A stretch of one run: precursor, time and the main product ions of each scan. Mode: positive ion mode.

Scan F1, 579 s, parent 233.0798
(233.0778, 100%)|(175.0295, 13%)|(154.9577, 3%)

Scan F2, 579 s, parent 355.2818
(355.2767, 100%)|(282.0789, 17%)|(217.0734, 13%)
(288.9336, 11%)|(325.8476, 10%)|(292.1401, 8%)
(321.1365, 6%)|(310.9953, 3%)

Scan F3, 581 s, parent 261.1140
(224.9761, 100%)|(259.1876, 86%)

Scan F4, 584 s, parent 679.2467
(365.1341, 100%)|(337.1030, 48%)|(366.1350, 17%)
(338.1010, 6%)|(366.0636, 4%)|(367.1451, 2%)
(337.0125, 1%)|(312.8769, 1%)|(364.9732, 1%)
(339.1125, 1%)|(367.1126, 1%)|(607.3931, 1%)
(307.1501, 1%)|(340.3626, 1%)|(190.8866, 1%)
(244.1062, 1%)|(340.1308, 1%)

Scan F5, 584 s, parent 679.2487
(365.1328, 100%)|(337.1028, 51%)|(366.1380, 24%)
(338.1079, 12%)|(367.1369, 4%)|(339.1113, 2%)
(368.1446, 2%)|(365.0251, 2%)|(338.0435, 1%)
(635.9946, 1%)|(243.0859, 1%)|(117.0959, 1%)
(389.0038, 1%)|(364.9736, 1%)|(173.1208, 1%)
(663.4459, 1%)|(364.9118, 1%)

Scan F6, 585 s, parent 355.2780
(355.2770, 100%)|(353.1327, 20%)|(222.0382, 19%)
(163.1108, 16%)|(319.1055, 15%)|(222.0639, 13%)
(353.2421, 12%)|(298.1644, 11%)|(353.1804, 10%)
(251.9283, 6%)

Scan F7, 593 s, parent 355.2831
(355.2801, 100%)|(218.9168, 9%)|(353.0470, 7%)
(158.9576, 6%)|(286.0144, 6%)|(352.9576, 6%)
(297.0671, 5%)

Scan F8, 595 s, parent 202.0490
(202.0474, 100%)|(201.1152, 35%)|(202.1106, 22%)

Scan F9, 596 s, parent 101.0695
(101.0731, 100%)

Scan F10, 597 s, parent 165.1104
(145.9573, 100%)

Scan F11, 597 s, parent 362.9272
(226.9467, 100%)|(164.0683, 27%)|(345.1142, 25%)
(167.9959, 24%)|(261.0768, 24%)|(226.8583, 20%)
(227.9686, 20%)|(228.9297, 19%)|(296.7988, 15%)
(360.4390, 15%)|(236.9991, 12%)|(227.9240, 11%)
(192.9152, 11%)|(339.8743, 10%)

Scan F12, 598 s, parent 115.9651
(115.9653, 100%)|(91.9246, 14%)|(105.9380, 14%)
(88.9253, 9%)

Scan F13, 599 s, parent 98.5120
(90.9508, 100%)|(86.9984, 86%)|(84.9467, 71%)

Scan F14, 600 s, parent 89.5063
(87.0040, 100%)|(77.9965, 4%)|(86.0054, 3%)

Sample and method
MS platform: maXis
Run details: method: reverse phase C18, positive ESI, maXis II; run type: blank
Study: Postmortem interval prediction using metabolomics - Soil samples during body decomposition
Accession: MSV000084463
